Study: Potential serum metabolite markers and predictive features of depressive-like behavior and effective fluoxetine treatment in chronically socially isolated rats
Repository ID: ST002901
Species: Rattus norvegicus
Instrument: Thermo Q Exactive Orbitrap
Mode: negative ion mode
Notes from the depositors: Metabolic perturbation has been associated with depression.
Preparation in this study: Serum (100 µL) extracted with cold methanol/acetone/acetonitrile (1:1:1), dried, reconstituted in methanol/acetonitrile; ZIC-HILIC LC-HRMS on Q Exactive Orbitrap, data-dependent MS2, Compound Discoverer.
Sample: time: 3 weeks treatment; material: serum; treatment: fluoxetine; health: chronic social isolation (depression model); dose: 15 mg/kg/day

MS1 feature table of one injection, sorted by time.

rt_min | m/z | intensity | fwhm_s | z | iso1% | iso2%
24.14 | 100.955 | 7.7e3 | 23 | - | - | -
24.14 | 251.077 | 7.1e3 | 69 | - | - | -
24.14 | 196.922 | 6.0e3 | 36 | - | - | -
24.20 | 170.834 | 1.5e5 | 46 | 1 | 6 | 52
24.20 | 128.961 | 4.4e4 | 344 | - | - | -
24.20 | 225.000 | 2.6e4 | 171 | - | - | -
24.20 | 188.912 | 1.6e4 | 30 | - | - | -
24.20 | 222.892 | 1.4e4 | 33 | - | - | -
24.20 | 195.856 | 1.2e4 | 128 | - | - | -
24.20 | 292.986 | 1.1e4 | 82 | - | - | -
24.20 | 226.886 | 9.5e3 | 39 | - | - | -
24.20 | 175.006 | 8.3e3 | 109 | - | - | -
24.20 | 191.843 | 7.6e3 | 43 | - | - | -
24.20 | 200.920 | 7.3e3 | 16 | - | - | -
24.20 | 101.982 | 6.5e3 | 20 | - | - | -
24.25 | 224.889 | 1.6e4 | 43 | - | - | -
24.25 | 154.934 | 1.0e4 | 33 | - | - | -
24.25 | 123.010 | 7.7e3 | 175 | - | - | -
24.31 | 136.873 | 1.4e4 | 43 | - | - | -
24.31 | 368.950 | 1.2e4 | 122 | - | - | -
24.31 | 134.876 | 1.2e4 | 43 | - | - | -
24.31 | 180.863 | 1.1e4 | 43 | - | - | -
24.31 | 142.965 | 7.1e3 | 92 | - | - | -
24.31 | 89.092 | 5.9e3 | 33 | - | - | -
24.36 | 86.000 | 1.4e5 | 20 | - | - | -
24.36 | 168.837 | 1.0e5 | 135 | - | - | -
24.36 | 89.048 | 5.9e4 | 23 | - | - | -
24.36 | 89.004 | 4.5e4 | 13 | - | - | -
24.36 | 174.830 | 3.6e4 | 49 | - | - | -
24.36 | 186.915 | 2.0e4 | 30 | - | - | -
24.36 | 300.963 | 1.3e4 | 178 | - | - | -
24.36 | 198.923 | 1.3e4 | 33 | - | - | -
24.36 | 392.911 | 9.1e3 | 119 | - | - | -
24.36 | 337.013 | 9.0e3 | 105 | - | - | -
24.36 | 177.013 | 7.9e3 | 83 | - | - | -
24.36 | 148.971 | 6.9e3 | 122 | - | - | -
24.42 | 126.937 | 4.9e5 | 188 | - | - | -
24.42 | 75.009 | 3.2e5 | 16 | - | - | -
24.42 | 89.043 | 1.8e4 | 33 | - | - | -
24.42 | 176.827 | 1.2e4 | 36 | - | - | -
24.42 | 178.866 | 1.1e4 | 39 | - | - | -
24.42 | 108.047 | 1.0e4 | 79 | - | - | -
24.42 | 190.950 | 8.8e3 | 86 | - | - | -
24.47 | 61.988 | 5.1e5 | 33 | - | - | -
24.47 | 66.010 | 5.1e4 | 66 | - | - | -
24.47 | 77.016 | 1.4e4 | 43 | - | - | -
24.47 | 123.903 | 1.0e4 | 148 | - | - | -
24.47 | 180.925 | 9.8e3 | 122 | - | - | -
24.47 | 153.032 | 8.8e3 | 76 | - | - | -
24.47 | 102.029 | 8.4e3 | 92 | - | - | -
24.47 | 136.053 | 8.3e3 | 268 | - | - | -
24.47 | 173.832 | 8.3e3 | 79 | - | - | -
24.47 | 218.970 | 7.4e3 | 39 | - | - | -
24.47 | 118.060 | 7.4e3 | 132 | - | - | -
24.47 | 400.887 | 6.9e3 | 23 | - | - | -
24.47 | 176.818 | 5.9e3 | 26 | - | - | -
24.53 | 129.057 | 2.7e5 | 102 | - | - | -
24.53 | 346.968 | 1.2e4 | 128 | - | - | -
24.53 | 80.917 | 8.6e3 | 95 | - | - | -
24.64 | 139.005 | 6.4e3 | 221 | - | - | -
24.69 | 75.009 | 3.1e5 | 36 | - | - | -
24.69 | 91.029 | 2.2e5 | 66 | - | - | -
24.69 | 89.034 | 5.5e4 | 39 | - | - | -
24.69 | 89.037 | 1.8e4 | 46 | - | - | -
24.69 | 94.006 | 1.3e4 | 33 | - | - | -
24.69 | 336.880 | 6.2e3 | 33 | - | - | -
24.69 | 124.887 | 5.9e3 | 43 | - | - | -
24.75 | 71.014 | 6.0e4 | 258 | - | - | -
24.75 | 89.003 | 5.7e4 | 30 | - | - | -
24.75 | 89.048 | 4.8e4 | 36 | - | - | -
24.75 | 113.062 | 7.6e3 | 43 | - | - | -
24.85 | 89.022 | 2.2e5 | 30 | - | - | -
24.85 | 120.902 | 5.3e4 | 16 | - | - | -
24.85 | 236.106 | 7.3e3 | 49 | - | - | -
24.85 | 338.197 | 6.3e3 | 20 | - | - | -
24.85 | 306.919 | 6.2e3 | 53 | - | - | -
24.85 | 257.919 | 6.1e3 | 49 | - | - | -
24.91 | 145.943 | 3.8e4 | 53 | - | - | -
24.91 | 89.036 | 2.4e4 | 33 | - | - | -
24.91 | 221.013 | 1.2e4 | 86 | - | - | -
24.91 | 137.906 | 8.8e3 | 95 | - | - | -
24.91 | 233.958 | 7.7e3 | 69 | - | - | -
24.91 | 165.031 | 6.4e3 | 92 | - | - | -
24.91 | 248.887 | 5.9e3 | 82 | - | - | -
24.96 | 132.869 | 4.7e5 | 151 | - | - | -
24.96 | 189.932 | 1.0e5 | 59 | - | - | -
24.96 | 138.861 | 2.3e4 | 129 | - | - | -
24.96 | 187.009 | 7.2e3 | 43 | - | - | -
25.02 | 94.005 | 1.2e4 | 69 | - | - | -
25.02 | 324.851 | 8.0e3 | 138 | - | - | -
25.02 | 160.023 | 6.7e3 | 79 | - | - | -
25.02 | 221.155 | 6.3e3 | 99 | - | - | -
25.07 | 86.000 | 1.7e5 | 23 | - | - | -
25.07 | 138.032 | 2.4e4 | 99 | - | - | -
25.07 | 194.083 | 1.4e4 | 63 | - | - | -
25.07 | 112.991 | 1.3e4 | 30 | - | - | -
25.07 | 77.016 | 1.3e4 | 39 | - | - | -
25.07 | 205.940 | 9.4e3 | 46 | - | - | -
25.07 | 201.849 | 8.0e3 | 69 | - | - | -
25.07 | 100.954 | 7.9e3 | 49 | - | - | -
25.07 | 138.908 | 7.0e3 | 36 | - | - | -
25.07 | 164.048 | 6.5e3 | 49 | - | - | -
25.13 | 89.008 | 1.3e4 | 16 | - | - | -
25.13 | 101.953 | 7.9e3 | 39 | - | - | -
25.13 | 143.964 | 6.7e3 | 46 | - | - | -
25.13 | 292.913 | 6.4e3 | 89 | - | - | -
25.13 | 187.953 | 6.3e3 | 49 | - | - | -
25.24 | 89.037 | 1.8e4 | 20 | - | - | -
25.24 | 246.908 | 6.4e3 | 63 | - | - | -
25.35 | 75.009 | 3.1e5 | 26 | - | - | -
25.35 | 116.908 | 2.0e5 | 16 | - | - | -
25.35 | 89.035 | 4.4e4 | 13 | - | - | -
25.35 | 332.900 | 6.9e3 | 92 | - | - | -
25.35 | 334.863 | 6.9e3 | 79 | - | - | -
25.40 | 91.029 | 2.0e5 | 46 | - | - | -
25.40 | 120.902 | 6.9e4 | 36 | - | - | -
25.40 | 89.047 | 6.1e4 | 36 | - | - | -
25.40 | 229.953 | 1.2e4 | 23 | - | - | -
25.40 | 190.920 | 6.5e3 | 23 | - | - | -
25.40 | 215.010 | 6.2e3 | 269 | - | - | -
25.46 | 89.024 | 4.4e5 | 23 | - | - | -
25.46 | 118.905 | 1.9e5 | 122 | - | - | -
25.46 | 254.806 | 9.2e3 | 142 | - | - | -
25.51 | 116.908 | 2.0e5 | 43 | - | - | -
25.51 | 86.000 | 1.8e5 | 23 | - | - | -
25.51 | 197.853 | 1.4e4 | 86 | - | - | -
25.51 | 338.858 | 7.6e3 | 76 | - | - | -
25.57 | 146.037 | 6.6e3 | 92 | - | - | -
25.68 | 89.007 | 1.3e4 | 49 | - | - | -
25.68 | 112.991 | 1.2e4 | 86 | - | - | -
25.68 | 148.992 | 7.0e3 | 148 | - | - | -
25.68 | 233.155 | 6.7e3 | 66 | - | - | -
25.73 | 103.041 | 3.6e5 | 89 | - | - | -
25.73 | 120.902 | 6.0e4 | 26 | - | - | -
25.73 | 482.789 | 7.6e3 | 53 | - | - | -
25.79 | 89.048 | 5.6e4 | 36 | - | - | -
25.79 | 224.926 | 6.5e3 | 69 | - | - | -
25.84 | 144.944 | 2.0e4 | 63 | - | - | -
25.84 | 142.965 | 6.4e3 | 53 | - | - | -
25.84 | 152.036 | 6.3e3 | 89 | - | - | -
25.90 | 190.933 | 1.4e4 | 40 | - | - | -
25.95 | 89.016 | 3.5e4 | 99 | - | - | -
25.95 | 89.036 | 3.2e4 | 16 | - | - | -
25.95 | 80.917 | 8.6e3 | 119 | - | - | -
25.95 | 106.006 | 6.7e3 | 56 | - | - | -
26.01 | 77.016 | 1.1e4 | 66 | - | - | -
26.01 | 199.027 | 6.3e3 | 26 | - | - | -
26.06 | 186.046 | 8.0e3 | 79 | - | - | -
26.06 | 256.803 | 6.5e3 | 43 | - | - | -
26.12 | 75.009 | 2.5e5 | 16 | - | - | -
26.12 | 129.040 | 6.4e3 | 86 | - | - | -
26.17 | 61.988 | 5.1e5 | 16 | - | - | -
26.17 | 146.925 | 2.2e4 | 79 | - | - | -
26.17 | 199.850 | 1.0e4 | 66 | - | - | -
26.17 | 202.042 | 6.3e3 | 86 | - | - | -
26.23 | 155.875 | 1.7e5 | 715 | - | - | -
26.23 | 116.908 | 1.6e5 | 30 | - | - | -
26.23 | 120.902 | 5.4e4 | 190 | - | - | -
26.23 | 130.959 | 6.2e3 | 63 | - | - | -
26.23 | 245.874 | 5.9e3 | 20 | - | - | -
26.28 | 115.041 | 5.4e4 | 150 | - | - | -
26.28 | 160.850 | 8.8e3 | 53 | - | - | -
26.34 | 89.004 | 2.6e4 | 49 | - | - | -
26.39 | 141.869 | 2.4e5 | 30 | - | - | -
26.39 | 187.843 | 1.0e4 | 96 | - | - | -
26.39 | 108.047 | 9.2e3 | 56 | - | - | -
26.39 | 238.859 | 8.5e3 | 142 | - | - | -
26.39 | 340.836 | 6.7e3 | 40 | - | - | -
26.39 | 103.005 | 5.9e3 | 43 | - | - | -
26.45 | 157.873 | 9.7e4 | 361 | - | - | -
26.45 | 183.849 | 8.1e4 | 125 | - | - | -
26.45 | 121.031 | 6.8e4 | 120 | - | - | -
26.45 | 185.846 | 6.0e4 | 86 | - | - | -
26.45 | 89.034 | 3.6e4 | 20 | - | - | -
26.45 | 212.865 | 1.1e4 | 135 | - | - | -
26.45 | 252.809 | 7.3e3 | 142 | - | - | -
26.45 | 182.886 | 6.7e3 | 43 | - | - | -
26.45 | 163.041 | 6.3e3 | 53 | - | - | -
26.50 | 83.025 | 8.2e4 | 66 | 1 | 5 | -
26.50 | 89.047 | 5.5e4 | 30 | - | - | -
26.50 | 210.868 | 2.7e4 | 112 | - | - | -
26.50 | 162.846 | 1.3e4 | 90 | - | - | -
26.50 | 214.971 | 7.7e3 | 150 | - | - | -
26.50 | 180.925 | 6.1e3 | 53 | - | - | -
26.50 | 240.856 | 6.1e3 | 53 | - | - | -
26.56 | 235.926 | 4.8e4 | 13 | - | - | -
26.61 | 66.010 | 7.5e4 | 112 | - | - | -
26.61 | 181.854 | 7.3e3 | 96 | - | - | -
26.61 | 102.029 | 6.6e3 | 157 | - | - | -
26.61 | 248.887 | 6.0e3 | 53 | - | - | -
26.61 | 182.989 | 5.9e3 | 70 | - | - | -
26.67 | 129.057 | 2.1e5 | 33 | - | - | -
26.67 | 162.833 | 1.4e4 | 63 | - | - | -
26.67 | 174.830 | 1.0e4 | 43 | - | - | -
26.67 | 160.880 | 8.9e3 | 49 | - | - | -
26.72 | 208.935 | 9.3e3 | 46 | - | - | -
26.78 | 89.003 | 5.6e4 | 20 | - | - | -
26.83 | 116.908 | 1.5e5 | 17 | - | - | -
26.83 | 146.940 | 1.1e5 | 83 | - | - | -
26.83 | 161.843 | 5.9e4 | 156 | - | - | -
